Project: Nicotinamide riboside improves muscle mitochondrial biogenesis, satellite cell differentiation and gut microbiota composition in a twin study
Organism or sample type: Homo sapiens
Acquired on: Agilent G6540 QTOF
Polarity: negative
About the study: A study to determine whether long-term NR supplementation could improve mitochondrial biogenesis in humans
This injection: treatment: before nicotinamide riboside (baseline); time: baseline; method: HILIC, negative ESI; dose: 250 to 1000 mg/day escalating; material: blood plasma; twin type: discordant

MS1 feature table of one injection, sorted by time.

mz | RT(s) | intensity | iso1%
534.996 | 439 | 8.7e2 | -
268.987 | 439 | 8.3e2 | -
362.993 | 439 | 9.0e2 | -
331.002 | 439 | 9.0e2 | -
386.994 | 439 | 8.5e2 | -
554.994 | 439 | 8.0e2 | -
314.989 | 441 | 9.4e2 | -
675.001 | 442 | 8.7e2 | -
465.002 | 442 | 1.0e3 | -
500.998 | 442 | 1.0e3 | -
518.999 | 442 | 1.0e3 | -
336.993 | 442 | 8.8e2 | -
350.993 | 443 | 9.5e2 | -
473.001 | 444 | 1.0e3 | -
490.995 | 444 | 8.9e2 | -
318.990 | 444 | 8.7e2 | -
360.999 | 444 | 8.3e2 | -
567.000 | 444 | 8.2e2 | -
439.000 | 444 | 8.0e2 | -
346.995 | 444 | 9.1e2 | -
574.999 | 444 | 8.4e2 | -
406.996 | 444 | 8.1e2 | -
452.996 | 445 | 1.1e3 | -
442.998 | 445 | 8.6e2 | -
604.999 | 445 | 8.4e2 | -
308.998 | 446 | 1.1e3 | -
418.994 | 447 | 9.4e2 | -
324.992 | 447 | 1.0e3 | -
342.987 | 447 | 1.0e3 | -
344.993 | 447 | 8.2e2 | -
486.992 | 448 | 9.2e2 | -
400.996 | 448 | 8.5e2 | -
496.996 | 449 | 9.6e2 | -
300.992 | 449 | 9.2e2 | -
390.996 | 449 | 1.2e3 | -
416.994 | 449 | 9.6e2 | -
292.988 | 449 | 9.0e2 | -
418.989 | 449 | 8.9e2 | -
735.001 | 449 | 8.5e2 | -
230.988 | 449 | 8.3e2 | -
318.986 | 450 | 1.2e3 | -
374.992 | 450 | 1.2e3 | -
541.001 | 450 | 8.9e2 | -
394.987 | 450 | 8.3e2 | -
226.989 | 450 | 8.1e2 | -
582.992 | 450 | 8.9e2 | -
512.996 | 450 | 8.0e2 | -
356.998 | 452 | 1.1e3 | -
352.997 | 452 | 9.7e2 | -
162.839 | 454 | 1.1e3 | -
160.842 | 455 | 1.1e3 | -
318.985 | 455 | 8.2e2 | -
132.868 | 455 | 9.7e2 | -
302.991 | 456 | 8.0e2 | -
314.988 | 457 | 1.1e3 | -
341.001 | 457 | 9.0e2 | -
543.002 | 457 | 8.1e2 | -
418.997 | 458 | 9.1e2 | -
440.995 | 458 | 1.0e3 | -
601.003 | 458 | 8.2e2 | -
494.994 | 458 | 8.2e2 | -
348.996 | 459 | 1.1e3 | -
458.995 | 459 | 9.2e2 | -
400.991 | 460 | 8.6e2 | -
468.993 | 460 | 8.5e2 | -
396.997 | 460 | 8.2e2 | -
515.000 | 460 | 8.5e2 | -
376.991 | 461 | 9.0e2 | -
418.990 | 461 | 8.6e2 | -
508.994 | 461 | 8.3e2 | -
570.998 | 461 | 8.8e2 | -
244.988 | 462 | 1.2e3 | -
606.996 | 462 | 8.5e2 | -
482.998 | 463 | 8.0e2 | -
729.001 | 463 | 9.0e2 | -
226.994 | 463 | 8.8e2 | -
650.992 | 463 | 8.4e2 | -
438.994 | 464 | 9.0e2 | -
548.995 | 464 | 8.1e2 | -
647.003 | 464 | 8.8e2 | -
292.987 | 464 | 8.8e2 | -
350.991 | 464 | 8.7e2 | -
256.986 | 464 | 8.6e2 | -
587.002 | 464 | 8.2e2 | -
318.987 | 465 | 8.4e2 | -
609.004 | 465 | 8.2e2 | -
424.991 | 465 | 8.1e2 | -
396.992 | 466 | 8.9e2 | -
368.996 | 466 | 8.0e2 | -
590.999 | 466 | 9.5e2 | -
472.996 | 466 | 9.4e2 | -
338.993 | 466 | 9.0e2 | -
554.998 | 466 | 8.0e2 | -
420.998 | 467 | 9.4e2 | -
637.004 | 467 | 9.3e2 | -
504.999 | 467 | 8.1e2 | -
376.994 | 468 | 1.0e3 | -
780.999 | 468 | 9.2e2 | -
432.995 | 468 | 8.2e2 | -
259.000 | 469 | 1.1e3 | -
340.997 | 469 | 9.6e2 | -
528.999 | 469 | 8.6e2 | -
428.996 | 469 | 8.5e2 | -
458.990 | 469 | 8.0e2 | -
362.998 | 469 | 8.4e2 | -
580.998 | 470 | 9.0e2 | -
344.988 | 470 | 8.8e2 | -
556.996 | 470 | 8.5e2 | -
406.993 | 471 | 9.0e2 | -
418.993 | 471 | 8.9e2 | -
558.997 | 471 | 8.1e2 | -
350.992 | 471 | 9.4e2 | -
532.998 | 471 | 9.0e2 | -
436.997 | 471 | 8.3e2 | -
404.997 | 472 | 9.0e2 | -
394.993 | 473 | 8.6e2 | -
566.999 | 473 | 8.0e2 | -
278.991 | 474 | 8.7e2 | -
480.996 | 474 | 1.0e3 | -
713.003 | 475 | 8.1e2 | -
244.987 | 475 | 1.2e3 | -
376.989 | 475 | 8.1e2 | -
220.987 | 476 | 9.5e2 | -
302.991 | 476 | 9.3e2 | -
440.993 | 476 | 9.1e2 | -
482.989 | 477 | 8.8e2 | -
587.002 | 477 | 8.2e2 | -
468.993 | 477 | 9.4e2 | -
341.000 | 477 | 8.9e2 | -
378.998 | 477 | 8.8e2 | -
763.006 | 477 | 8.5e2 | -
536.998 | 477 | 8.2e2 | -
458.994 | 477 | 8.2e2 | -
356.994 | 478 | 1.0e3 | -
318.984 | 478 | 9.7e2 | -
348.992 | 478 | 9.0e2 | -
512.997 | 478 | 8.5e2 | -
506.992 | 478 | 1.0e3 | -
549.000 | 478 | 9.0e2 | -
432.996 | 479 | 9.0e2 | -
344.989 | 479 | 8.2e2 | -
454.999 | 480 | 9.1e2 | -
452.996 | 480 | 8.5e2 | -
456.995 | 480 | 9.8e2 | -
408.993 | 480 | 9.7e2 | -
464.999 | 480 | 8.7e2 | -
540.997 | 480 | 8.5e2 | -
715.008 | 481 | 8.3e2 | -
322.996 | 482 | 9.1e2 | -
294.986 | 482 | 9.7e2 | -
472.998 | 482 | 9.0e2 | -
422.998 | 482 | 8.8e2 | -
498.996 | 482 | 8.1e2 | -
632.994 | 483 | 9.2e2 | -
346.995 | 483 | 8.3e2 | -
194.989 | 483 | 1.2e3 | -
324.993 | 483 | 9.7e2 | -
438.996 | 483 | 9.6e2 | -
538.998 | 483 | 9.1e2 | -
396.987 | 483 | 8.2e2 | -
300.993 | 484 | 8.4e2 | -
642.998 | 485 | 8.1e2 | -
318.987 | 486 | 1.1e3 | -
538.833 | 486 | 9.6e2 | -
160.842 | 488 | 8.2e2 | -
374.991 | 488 | 1.1e3 | -
531.000 | 490 | 8.2e2 | -
584.997 | 490 | 8.0e2 | -
162.839 | 491 | 9.1e2 | -
338.999 | 493 | 8.1e2 | -
314.991 | 493 | 9.7e2 | -
372.998 | 493 | 8.0e2 | -
384.998 | 494 | 8.9e2 | -
134.865 | 495 | 9.3e2 | -
482.994 | 496 | 9.1e2 | -
292.987 | 496 | 8.7e2 | -
320.996 | 496 | 8.1e2 | -
262.990 | 496 | 8.7e2 | -
358.991 | 497 | 1.1e3 | -
546.994 | 497 | 8.5e2 | -
322.994 | 498 | 9.5e2 | -
548.999 | 500 | 8.9e2 | -
394.991 | 500 | 9.0e2 | -
517.003 | 502 | 8.6e2 | -
494.996 | 502 | 8.7e2 | -
486.997 | 502 | 8.2e2 | -
554.993 | 502 | 8.1e2 | -
294.987 | 503 | 8.9e2 | -
447.004 | 503 | 8.5e2 | -
391.002 | 504 | 8.5e2 | -
456.992 | 504 | 1.1e3 | -
588.999 | 505 | 8.4e2 | -
344.986 | 505 | 8.0e2 | -
350.991 | 507 | 1.0e3 | -
338.994 | 507 | 1.1e3 | -
324.993 | 507 | 8.3e2 | -
436.998 | 507 | 8.0e2 | -
373.000 | 509 | 9.7e2 | -
508.990 | 509 | 8.7e2 | -
467.002 | 509 | 8.4e2 | -
368.989 | 510 | 1.1e3 | -
256.986 | 510 | 1.0e3 | -
524.998 | 510 | 8.7e2 | -
636.999 | 510 | 8.6e2 | -
384.997 | 510 | 8.5e2 | -
374.989 | 510 | 8.1e2 | -
500.998 | 510 | 8.9e2 | -
302.988 | 510 | 8.3e2 | -
250.995 | 510 | 8.1e2 | -
572.994 | 511 | 8.4e2 | -
456.999 | 511 | 8.1e2 | -
356.997 | 512 | 9.4e2 | -
468.997 | 512 | 8.5e2 | -
649.000 | 512 | 8.0e2 | -
356.994 | 513 | 9.1e2 | -
450.994 | 513 | 8.1e2 | -
306.997 | 514 | 9.8e2 | -
368.996 | 515 | 9.4e2 | -
244.986 | 515 | 8.8e2 | -
472.992 | 515 | 8.3e2 | -
545.000 | 516 | 9.3e2 | -
600.991 | 516 | 8.2e2 | -
406.995 | 516 | 1.1e3 | -
268.987 | 517 | 1.1e3 | -
519.000 | 518 | 8.6e2 | -
318.983 | 518 | 9.5e2 | -
654.999 | 519 | 8.2e2 | -
424.991 | 519 | 1.0e3 | -
416.999 | 519 | 9.8e2 | -
502.999 | 519 | 9.0e2 | -
396.994 | 519 | 8.1e2 | -
587.007 | 519 | 8.0e2 | -
434.995 | 520 | 1.0e3 | -
669.002 | 520 | 8.4e2 | -
358.995 | 521 | 1.1e3 | -
119.036 | 521 | 1.1e3 | -
390.997 | 521 | 8.8e2 | -
869.007 | 521 | 8.1e2 | -
350.992 | 521 | 1.0e3 | -
523.001 | 521 | 8.9e2 | -
423.005 | 521 | 8.0e2 | -
403.000 | 522 | 8.3e2 | -
440.996 | 522 | 1.1e3 | -
432.995 | 524 | 8.8e2 | -
113.988 | 524 | 8.7e2 | -
549.005 | 524 | 8.4e2 | -
262.991 | 524 | 8.1e2 | -
458.992 | 524 | 8.0e2 | -
344.985 | 525 | 9.7e2 | -
300.995 | 525 | 9.6e2 | -
332.998 | 525 | 8.9e2 | -
472.999 | 526 | 9.3e2 | -
601.002 | 526 | 8.0e2 | -
228.992 | 527 | 8.7e2 | -
436.991 | 527 | 8.1e2 | -
402.998 | 528 | 1.0e3 | -
356.997 | 528 | 9.3e2 | -
522.994 | 529 | 8.5e2 | -
318.989 | 529 | 9.1e2 | -
567.000 | 529 | 8.6e2 | -
603.001 | 529 | 8.4e2 | -
326.990 | 530 | 1.2e3 | -
466.993 | 530 | 8.5e2 | -
404.997 | 530 | 8.3e2 | -
406.990 | 531 | 8.7e2 | -
392.990 | 531 | 8.5e2 | -
778.996 | 531 | 8.1e2 | -
452.998 | 532 | 8.7e2 | -
318.984 | 532 | 8.7e2 | -
490.995 | 532 | 1.0e3 | -
653.002 | 532 | 8.5e2 | -
458.996 | 532 | 8.0e2 | -
454.994 | 533 | 9.0e2 | -
502.997 | 533 | 8.5e2 | -
316.991 | 533 | 8.3e2 | -
336.994 | 534 | 8.9e2 | -
521.000 | 534 | 8.7e2 | -
438.995 | 535 | 1.0e3 | -
450.998 | 536 | 8.5e2 | -
556.992 | 536 | 8.2e2 | -
505.001 | 537 | 8.6e2 | -
537.002 | 537 | 8.1e2 | -
490.997 | 537 | 8.0e2 | -
422.997 | 537 | 8.7e2 | -
488.997 | 537 | 8.4e2 | -
482.999 | 538 | 9.3e2 | -
338.998 | 538 | 8.4e2 | -
519.001 | 538 | 8.1e2 | -
376.989 | 538 | 1.1e3 | -
259.001 | 538 | 1.1e3 | -
562.990 | 538 | 8.8e2 | -
432.993 | 538 | 8.0e2 | -
410.989 | 538 | 8.0e2 | -
382.996 | 539 | 8.5e2 | -
321.000 | 540 | 9.0e2 | -
564.994 | 540 | 9.5e2 | -
416.996 | 540 | 9.1e2 | -
567.004 | 540 | 8.7e2 | -
604.999 | 540 | 8.4e2 | -
400.993 | 541 | 1.0e3 | -
501.001 | 543 | 9.6e2 | -
240.990 | 543 | 8.2e2 | -
470.992 | 543 | 8.4e2 | -
296.997 | 543 | 8.3e2 | -
294.985 | 544 | 9.0e2 | -
468.990 | 544 | 8.5e2 | -
562.996 | 544 | 8.1e2 | -
482.995 | 545 | 8.2e2 | -
517.001 | 545 | 8.1e2 | -
368.992 | 546 | 1.0e3 | -
318.988 | 546 | 8.8e2 | -
332.996 | 546 | 8.8e2 | -
613.004 | 546 | 8.2e2 | -
306.997 | 546 | 8.1e2 | -
418.996 | 547 | 9.1e2 | -
432.994 | 548 | 9.3e2 | -
551.000 | 548 | 9.2e2 | -
338.996 | 548 | 8.6e2 | -
436.994 | 548 | 8.2e2 | -
326.989 | 549 | 1.2e3 | -
244.989 | 549 | 9.9e2 | -
174.957 | 549 | 9.4e2 | -
472.998 | 549 | 9.1e2 | -
370.996 | 549 | 8.2e2 | -
324.993 | 550 | 1.2e3 | -
92.007 | 550 | 8.4e2 | -
408.993 | 551 | 1.1e3 | -
300.995 | 551 | 1.0e3 | -
558.995 | 552 | 8.3e2 | -
488.994 | 552 | 8.3e2 | -
326.991 | 552 | 1.1e3 | -
452.998 | 552 | 9.3e2 | -
292.985 | 552 | 8.6e2 | -
600.991 | 552 | 8.2e2 | -
390.999 | 553 | 9.4e2 | -
530.994 | 553 | 8.9e2 | -
533.000 | 553 | 8.5e2 | -
230.989 | 554 | 9.5e2 | -
426.996 | 554 | 8.6e2 | -
489.000 | 554 | 8.2e2 | -
356.994 | 555 | 1.1e3 | -
298.995 | 555 | 8.7e2 | -
450.994 | 555 | 8.4e2 | -
482.997 | 555 | 8.4e2 | -
617.001 | 556 | 9.4e2 | -
486.998 | 556 | 9.0e2 | -
501.001 | 557 | 9.2e2 | -
432.999 | 557 | 8.9e2 | -
268.988 | 558 | 8.1e2 | -
464.999 | 559 | 8.9e2 | -
408.990 | 560 | 1.1e3 | -
180.974 | 561 | 8.6e2 | -
434.993 | 562 | 8.5e2 | -
428.995 | 562 | 8.6e2 | -
540.994 | 563 | 8.8e2 | -
612.995 | 564 | 8.7e2 | -
400.989 | 564 | 8.6e2 | -
516.997 | 564 | 8.1e2 | -
244.987 | 565 | 9.0e2 | -
376.991 | 565 | 8.6e2 | -
314.988 | 565 | 9.6e2 | -
264.995 | 566 | 1.2e3 | -
470.996 | 566 | 8.8e2 | -
515.000 | 567 | 9.2e2 | -
422.993 | 567 | 8.3e2 | -
366.998 | 568 | 8.6e2 | -
658.998 | 568 | 8.0e2 | -
423.001 | 568 | 8.2e2 | -
338.994 | 569 | 9.9e2 | -
294.987 | 570 | 1.1e3 | -
326.989 | 570 | 1.0e3 | -
342.987 | 570 | 8.2e2 | -
308.998 | 571 | 1.2e3 | -
418.991 | 572 | 8.9e2 | -
458.992 | 572 | 8.9e2 | -
376.987 | 573 | 9.3e2 | -
388.995 | 573 | 9.6e2 | -
404.999 | 573 | 9.1e2 | -
380.996 | 573 | 8.8e2 | -
587.003 | 574 | 8.4e2 | -
777.003 | 574 | 9.6e2 | -
530.992 | 574 | 8.4e2 | -
408.994 | 576 | 1.1e3 | -
378.994 | 576 | 9.9e2 | -
366.995 | 576 | 8.4e2 | -
432.993 | 576 | 8.3e2 | -
336.992 | 577 | 8.6e2 | -
428.994 | 577 | 9.6e2 | -
324.992 | 578 | 9.0e2 | -
318.990 | 579 | 8.7e2 | -
390.995 | 579 | 8.7e2 | -
454.995 | 579 | 9.3e2 | -
334.994 | 579 | 9.3e2 | -
522.996 | 580 | 8.4e2 | -
256.986 | 581 | 8.6e2 | -
132.868 | 581 | 8.1e2 | -
456.995 | 582 | 8.2e2 | -
499.001 | 582 | 8.8e2 | -
341.001 | 582 | 8.5e2 | -
244.986 | 583 | 1.1e3 | -
